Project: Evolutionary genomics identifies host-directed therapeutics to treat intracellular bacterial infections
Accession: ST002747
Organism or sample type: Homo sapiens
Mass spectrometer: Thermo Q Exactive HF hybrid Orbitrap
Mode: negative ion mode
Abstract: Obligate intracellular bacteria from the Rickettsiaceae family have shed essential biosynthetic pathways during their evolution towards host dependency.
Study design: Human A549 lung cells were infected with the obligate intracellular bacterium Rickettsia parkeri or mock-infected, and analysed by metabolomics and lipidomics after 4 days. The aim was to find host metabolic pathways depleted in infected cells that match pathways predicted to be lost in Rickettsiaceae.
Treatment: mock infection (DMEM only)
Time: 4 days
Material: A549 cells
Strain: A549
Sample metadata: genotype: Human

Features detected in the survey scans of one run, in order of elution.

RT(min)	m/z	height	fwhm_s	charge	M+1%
6.29	348.193	2.4e5	2	1	26
6.29	269.078	1.1e5	11	-	-
6.30	61.988	9.7e5	5	-	-
6.30	197.808	1.1e5	8	-	-
6.31	268.077	9.8e5	12	-	-
6.31	90.988	2.2e5	4	-	-
6.31	135.031	1.6e5	10	-	-
6.31	170.997	1.1e5	20	-	-
6.31	262.130	1.4e5	4	-	-
6.31	899.506	1.3e5	4	-	-
6.33	126.905	6.1e5	4	-	-
6.33	261.128	3.0e5	3	-	-
6.33	267.157	1.0e5	3	-	-
6.34	61.988	9.3e5	2	-	-
6.34	536.158	1.1e5	9	-	-
6.34	499.126	4.4e5	7	1	28
6.34	294.040	2.1e5	11	1	14
6.34	571.131	2.1e5	9	-	-
6.34	314.209	2.0e5	2	1	18
6.34	259.816	1.3e5	9	-	-
6.34	463.097	1.1e5	3	-	-
6.35	255.822	3.5e5	9	-	-
6.35	189.858	3.2e5	9	-	-
6.35	290.892	2.4e5	3	-	-
6.35	433.100	1.3e5	3	-	-
6.36	292.889	1.5e5	3	-	-
6.36	121.029	5.0e5	5	-	-
6.36	257.819	3.6e5	8	-	-
6.37	187.861	4.9e5	9	-	-
6.37	546.284	1.2e5	4	1	26
6.37	538.315	1.2e5	4	1	35
6.37	578.347	1.1e5	4	1	33
6.38	164.836	9.4e5	10	-	-
6.38	166.833	1.1e5	10	-	-
6.38	158.847	1.9e5	10	-	-
6.39	295.112	1.8e5	4	-	-
6.39	544.268	1.6e5	4	1	30
6.40	649.336	2.2e5	3	1	28
6.40	552.331	1.0e5	2	1	29
6.41	712.437	1.6e5	3	1	29
6.41	550.315	1.5e5	3	1	25
6.42	126.905	6.3e5	6	-	-
6.42	520.268	2.9e5	3	1	37
6.42	315.081	2.1e5	5	1	15
6.42	232.931	1.9e5	21	1	22
6.42	647.321	1.5e5	3	1	32
6.42	645.305	1.3e5	3	1	42
6.43	237.065	1.3e6	5	1	10
6.43	61.988	1.2e6	3	-	-
6.43	264.084	9.2e5	5	1	8
6.43	267.021	4.5e5	7	-	-
6.43	289.086	2.4e5	12	-	-
6.43	635.321	2.4e5	3	1	37
6.43	433.140	1.6e5	5	1	21
6.43	314.209	1.2e5	3	1	21
6.43	302.991	1.1e5	18	-	-
6.43	69.035	1.4e5	3	-	-
6.44	259.130	1.3e5	3	-	-
6.45	153.067	1.8e5	5	-	-
6.45	197.057	7.2e5	6	-	-
6.45	510.320	2.2e5	3	1	29
6.45	123.056	1.9e5	6	-	-
6.47	269.018	1.6e5	6	-	-
6.47	317.007	1.6e5	19	-	-
6.48	150.042	1.0e6	6	1	6
6.48	299.032	3.1e5	8	-	-
6.48	607.290	3.0e5	2	1	26
6.48	285.000	2.3e5	14	-	-
6.48	187.942	2.2e5	43	-	-
6.48	186.060	2.2e5	6	-	-
6.48	330.969	2.0e5	8	-	-
6.48	289.003	1.4e5	4	-	-
6.48	257.819	4.0e5	3	-	-
6.48	259.816	1.4e5	3	-	-
6.49	595.289	7.6e5	3	1	28
6.49	255.822	4.1e5	3	-	-
6.49	91.020	2.3e5	6	-	-
6.50	61.988	1.1e6	2	-	-
6.50	164.836	1.1e6	3	-	-
6.50	496.269	1.1e6	3	1	26
6.50	187.861	4.7e5	3	-	-
6.50	189.858	2.8e5	3	-	-
6.50	158.847	2.4e5	4	-	-
6.50	625.337	1.6e5	3	1	36
6.51	593.274	5.3e5	3	1	31
6.52	265.132	5.2e5	3	1	11
6.52	292.151	1.6e5	3	-	-
6.52	330.167	1.2e5	3	-	-
6.53	66.593	2.6e5	3	-	-
6.53	302.151	1.6e5	2	1	16
6.53	166.018	1.3e5	3	-	-
6.53	66.592	4.0e5	2	-	-
6.53	149.830	1.5e5	3	-	-
6.53	149.834	1.2e5	2	-	-
6.53	66.704	1.1e5	2	-	-
6.53	699.245	1.1e5	3	1	37
6.53	299.016	1.0e5	14	-	-
6.54	126.905	5.9e5	8	-	-
6.54	667.308	1.8e5	3	1	32
6.54	190.018	1.5e5	23	-	-
6.55	90.988	2.5e5	2	-	-
6.55	165.022	1.8e5	12	-	-
6.56	569.274	5.8e5	3	1	28
6.56	261.128	5.5e5	2	1	14
6.56	585.305	1.3e5	2	1	32
6.57	144.030	1.4e5	5	-	-
6.57	299.117	2.7e5	2	1	19
6.57	180.900	1.5e5	4	-	-
6.59	170.871	2.2e5	3	-	-
6.59	172.868	1.4e5	3	-	-
6.59	126.881	1.3e5	3	-	-
6.59	315.833	1.2e5	10	-	-
6.59	247.039	1.4e5	9	-	-
6.59	160.834	1.3e5	1	-	-
6.60	132.868	8.8e5	13	-	-
6.60	134.865	6.5e5	12	-	-
6.60	215.868	3.7e5	2	-	-
6.61	297.869	6.8e5	3	-	-
6.61	209.834	6.3e5	2	-	-
6.61	299.866	5.7e5	2	-	-
6.61	253.827	3.8e5	4	-	-
6.61	219.845	3.2e5	4	-	-
6.61	261.892	3.1e5	2	-	-
6.61	179.840	2.7e5	2	-	-
6.61	181.837	2.4e5	2	-	-
6.61	263.890	2.2e5	2	-	-
6.61	217.866	2.0e5	2	-	-
6.61	125.873	2.0e5	3	-	-
6.61	264.149	1.9e5	2	-	-
6.61	301.863	1.7e5	2	-	-
6.61	173.004	1.6e5	6	-	-
6.61	203.844	1.4e5	2	-	-
6.61	127.870	1.2e5	2	-	-
6.61	154.928	1.1e5	2	-	-
6.61	327.135	8.8e5	3	1	22
6.61	166.833	8.0e5	6	1	8
6.61	363.112	7.3e5	2	1	25
6.61	293.151	5.5e5	3	1	13
6.61	256.822	4.4e5	3	-	-
6.61	258.819	3.8e5	4	-	-
6.61	267.081	3.8e5	4	-	-
6.61	329.127	3.1e5	2	1	23
6.61	196.811	3.0e5	8	-	-
6.61	261.813	2.6e5	3	-	-
6.61	165.836	2.4e5	5	-	-
6.61	221.842	2.4e5	3	-	-
6.61	189.034	1.8e5	3	-	-
6.61	303.058	1.6e5	2	-	-
6.62	94.925	1.3e6	3	-	-
6.62	80.975	9.1e5	2	-	-
6.62	193.816	8.7e5	7	-	-
6.62	161.842	7.9e5	5	1	16
6.62	174.839	4.2e5	10	-	-
6.62	198.808	3.4e5	10	-	-
6.62	311.118	3.3e5	3	1	19
6.62	136.863	2.4e5	9	-	-
6.62	221.903	1.9e5	5	-	-
6.62	159.845	1.9e5	2	-	-
6.62	285.032	1.8e5	3	-	-
6.62	260.816	1.7e5	3	-	-
6.62	184.986	1.6e5	3	-	-
6.62	191.020	1.6e5	3	-	-
6.62	203.799	1.4e5	5	-	-
6.62	232.083	1.4e5	3	-	-
6.62	400.164	1.3e5	3	-	-
6.63	134.943	5.3e5	3	-	-
6.63	172.842	4.7e5	8	-	-
6.63	261.128	4.4e5	2	1	16
6.63	78.959	3.8e5	3	-	-
6.63	249.055	2.0e5	3	-	-
6.63	255.021	1.4e5	3	-	-
6.63	170.833	1.1e5	3	-	-
6.63	208.935	5.5e5	2	-	-
6.63	174.947	4.4e5	3	-	-
6.63	219.044	3.0e5	3	-	-
6.63	210.931	2.1e5	3	-	-
6.63	297.104	2.1e5	2	-	-
6.63	176.837	1.4e5	9	-	-
6.63	364.188	1.1e5	4	-	-
6.64	91.019	2.1e5	7	-	-
6.66	197.755	1.3e5	6	-	-
6.66	195.759	1.0e5	6	-	-
6.66	115.921	4.2e5	2	-	-
6.67	160.848	1.5e5	7	-	-
6.67	162.848	1.3e5	10	-	-
6.68	125.946	1.0e5	4	-	-
6.69	213.880	2.3e5	7	-	-
6.69	265.851	1.1e5	7	-	-
6.70	115.921	1.1e6	2	-	-
6.71	249.055	8.3e5	3	1	9
6.71	285.032	6.3e5	3	1	9
6.71	132.900	3.2e5	3	-	-
6.72	151.874	2.9e5	10	-	-
6.72	80.988	1.8e5	2	-	-
6.73	163.897	1.4e5	9	-	-
6.74	157.863	6.5e5	8	-	-
6.74	154.869	6.2e5	9	-	-
6.74	123.949	2.0e5	16	-	-
6.74	194.906	2.0e5	8	-	-
6.75	144.923	1.2e6	10	-	-
6.75	156.866	4.0e5	9	-	-
6.75	150.889	2.6e5	10	-	-
6.75	90.988	1.4e5	2	-	-
6.75	113.926	1.1e5	9	-	-
6.75	87.009	6.1e5	23	-	-
6.75	663.292	3.8e5	3	1	38
6.75	116.921	2.8e5	9	-	-
6.75	117.929	1.6e5	10	-	-
6.75	328.484	1.4e5	7	-	-
6.76	407.989	1.1e5	5	-	-
6.77	101.934	1.6e5	9	-	-
6.77	462.990	1.4e5	7	-	-
6.77	355.984	1.3e5	10	-	-
6.77	116.928	1.2e6	11	-	-
6.77	68.996	5.8e5	3	-	-
6.77	247.112	3.6e5	2	-	-
6.77	283.089	1.4e5	2	-	-
6.77	138.890	1.2e5	6	-	-
6.78	70.946	1.4e6	5	-	-
6.78	135.895	1.3e6	8	-	-
6.78	72.943	9.8e5	9	-	-
6.78	140.976	8.0e5	17	-	-
6.78	142.973	7.9e5	17	-	-
6.78	195.976	7.0e5	12	-	-
6.78	87.973	6.7e5	17	-	-
6.78	132.900	5.9e5	8	-	-
6.78	193.979	5.4e5	10	-	-
6.78	99.926	5.1e5	10	-	-
6.78	174.829	5.1e5	2	-	-
6.78	89.970	4.9e5	15	-	-
6.78	137.892	4.0e5	9	-	-
6.78	197.973	3.3e5	10	-	-
6.78	301.982	2.5e5	8	-	-
6.78	144.970	2.4e5	17	-	-
6.78	303.980	2.3e5	7	-	-
6.78	125.946	2.2e5	16	-	-
6.78	248.979	2.1e5	7	-	-
6.78	329.483	2.0e5	8	-	-
6.78	133.924	1.9e5	10	-	-
6.78	74.940	1.7e5	8	-	-
6.78	246.982	1.7e5	7	-	-
6.78	176.826	1.6e5	2	-	-
6.78	354.986	1.5e5	9	-	-
6.78	356.983	1.5e5	9	-	-
6.78	409.986	1.4e5	8	-	-
6.78	299.985	1.1e5	10	-	-
6.78	357.981	1.0e5	6	-	-
6.79	330.481	1.3e5	7	-	-
6.79	145.924	1.2e5	8	-	-
6.79	250.976	1.3e5	8	-	-
6.80	113.007	1.6e5	6	-	-
6.80	82.986	1.3e5	5	-	-
6.81	106.923	1.2e5	12	-	-
6.83	108.881	1.2e6	2	-	-
6.83	68.996	7.9e5	6	-	-
6.84	108.897	4.5e5	6	-	-
6.84	110.894	3.4e5	4	-	-
6.84	769.809	1.4e5	3	2	62
6.85	345.838	1.3e5	5	-	-
6.86	324.909	1.7e5	6	-	-
6.87	334.694	1.3e6	4	-	-
6.87	330.700	9.5e5	4	-	-
6.87	114.894	8.3e5	6	-	-
6.87	108.897	7.5e5	4	-	-
6.87	108.905	6.8e5	6	-	-
6.87	262.759	5.8e5	4	-	-
6.87	237.835	5.3e5	5	-	-
6.87	235.838	4.4e5	5	-	-
6.87	406.629	4.2e5	4	-	-
6.87	408.627	4.2e5	4	-	-
6.87	410.624	3.2e5	3	-	-
6.87	108.908	3.1e5	5	-	-
6.87	214.908	2.9e5	7	-	-
6.87	163.902	2.5e5	7	-	-
6.87	161.905	2.3e5	7	-	-
6.87	482.559	2.0e5	4	-	-
6.87	338.689	1.9e5	3	-	-
6.87	404.632	1.9e5	4	-	-
6.87	343.841	1.7e5	5	-	-
6.87	311.768	1.3e5	4	-	-
6.87	485.916	1.3e5	6	-	-
6.87	484.557	1.3e5	4	-	-
6.87	375.915	1.2e5	7	-	-
6.87	292.835	1.1e5	5	-	-
6.88	322.912	1.8e5	8	-	-
6.88	398.842	1.2e5	5	-	-
6.88	480.562	1.2e5	4	-	-
6.88	484.917	1.2e5	4	-	-
6.88	73.933	1.1e5	4	-	-
6.88	130.958	1.4e5	7	-	-
6.89	336.691	5.5e5	4	-	-
6.89	264.756	1.3e5	4	-	-
6.89	419.771	1.1e5	4	-	-
6.90	110.921	1.3e6	3	-	-
6.90	144.879	7.4e5	7	-	-
6.90	146.876	7.1e5	7	-	-
6.90	188.826	5.2e5	5	-	-
6.90	216.905	4.9e5	7	-	-
6.90	110.903	4.8e5	6	-	-
6.90	239.832	3.5e5	5	-	-
6.90	148.873	2.9e5	6	-	-
6.90	218.902	2.1e5	7	-	-
6.90	110.906	1.9e5	2	-	-
6.90	271.906	1.9e5	4	-	-
6.90	290.838	1.8e5	4	-	-
6.90	269.909	1.8e5	7	-	-
6.90	122.926	1.3e5	5	-	-
6.90	288.841	1.3e5	4	-	-
6.90	417.774	1.1e5	4	-	-
6.90	188.915	1.1e5	7	-	-
6.90	364.771	1.0e5	5	-	-
6.90	377.912	1.0e5	8	-	-
6.90	110.895	5.7e5	3	-	-
6.91	110.919	8.1e5	3	-	-
6.92	80.962	3.0e5	12	-	-
6.92	303.980	1.3e5	3	-	-
6.92	329.483	1.2e5	3	-	-
6.92	246.982	1.1e5	3	-	-
6.93	301.983	1.6e5	3	-	-
6.93	248.979	1.6e5	3	-	-
6.93	462.990	1.1e5	3	-	-
6.93	356.983	1.0e5	3	-	-
6.95	108.922	2.5e5	3	-	-
6.96	84.009	1.6e5	11	-	-
6.97	144.923	6.5e5	3	-	-
6.97	288.778	6.3e5	14	-	-
6.97	290.775	2.2e5	12	-	-
6.98	68.996	8.0e5	12	-	-
6.98	135.895	5.9e5	3	1	10
6.98	166.833	5.4e5	2	-	-
6.98	160.878	3.6e5	4	-	-
6.98	132.900	3.1e5	3	-	-
6.98	213.880	2.5e5	2	-	-
6.98	82.958	2.0e5	5	-	-
6.98	82.985	1.9e5	2	-	-
6.98	160.848	1.6e5	2	-	-
6.99	157.863	1.3e6	2	-	-
6.99	118.931	1.2e6	5	-	-
6.99	154.869	1.2e6	2	-	-
6.99	156.866	7.7e5	2	-	-
6.99	151.874	5.8e5	2	-	-
6.99	160.834	2.1e5	5	-	-
6.99	158.863	1.7e5	2	-	-
6.99	194.906	1.6e5	2	-	-
6.99	168.832	5.2e5	3	-	-
6.99	173.843	4.9e5	3	-	-
6.99	160.804	4.3e5	5	-	-
6.99	166.064	2.8e5	2	-	-
6.99	78.959	2.4e5	2	-	-
6.99	208.934	1.8e5	1	-	-
6.99	169.834	1.5e5	3	-	-
6.99	167.837	1.2e5	4	-	-
6.99	195.033	1.2e5	3	-	-
7.00	176.837	1.3e6	3	-	-
7.00	132.946	1.0e6	3	-	-
7.00	163.897	4.7e5	4	-	-
7.00	134.943	3.8e5	3	-	-
7.00	175.840	3.8e5	3	-	-
7.00	221.903	2.9e5	7	-	-
7.00	191.816	2.3e5	4	-	-
7.00	159.845	2.0e5	3	-	-
7.00	178.834	2.0e5	2	-	-
7.00	170.848	1.9e5	2	-	-
7.00	165.894	1.6e5	4	-	-
7.00	177.837	1.6e5	2	-	-
7.00	211.874	1.5e5	4	-	-
7.00	558.489	1.3e5	2	-	-
7.01	116.928	1.1e6	6	-	-
7.01	332.697	7.9e5	5	-	-
7.01	330.700	4.7e5	4	-	-
7.01	256.767	4.6e5	6	-	-
7.01	482.559	2.1e5	4	-	-
7.01	201.855	1.5e5	8	-	-
7.01	223.900	1.5e5	5	-	-
7.01	117.929	1.3e5	9	-	-
7.01	556.492	1.3e5	4	-	-
7.01	338.689	1.2e5	4	-	-
7.01	82.986	1.2e5	9	-	-
7.01	113.008	1.1e5	5	-	-
7.02	258.764	7.6e5	5	-	-
7.02	406.629	3.2e5	4	-	-
7.02	410.624	2.8e5	3	-	-
7.02	178.051	2.1e5	9	-	-
7.02	480.562	2.1e5	3	-	-
7.02	404.632	1.7e5	4	-	-
7.02	119.907	1.6e5	5	-	-
7.02	130.958	1.5e5	7	-	-
7.02	182.871	1.5e5	5	-	-
7.02	82.959	1.4e5	9	-	-
7.02	184.868	1.3e5	3	-	-
7.02	203.799	8.3e5	9	-	-
7.02	334.694	6.6e5	4	-	-
7.02	260.761	4.6e5	5	-	-
7.02	408.627	3.9e5	4	-	-
7.02	243.062	3.5e5	3	-	-
7.02	262.759	2.0e5	4	-	-
7.03	184.007	4.2e5	14	-	-
7.03	183.082	3.3e5	14	-	-
7.03	336.691	3.1e5	4	-	-
7.03	88.004	2.8e5	14	-	-
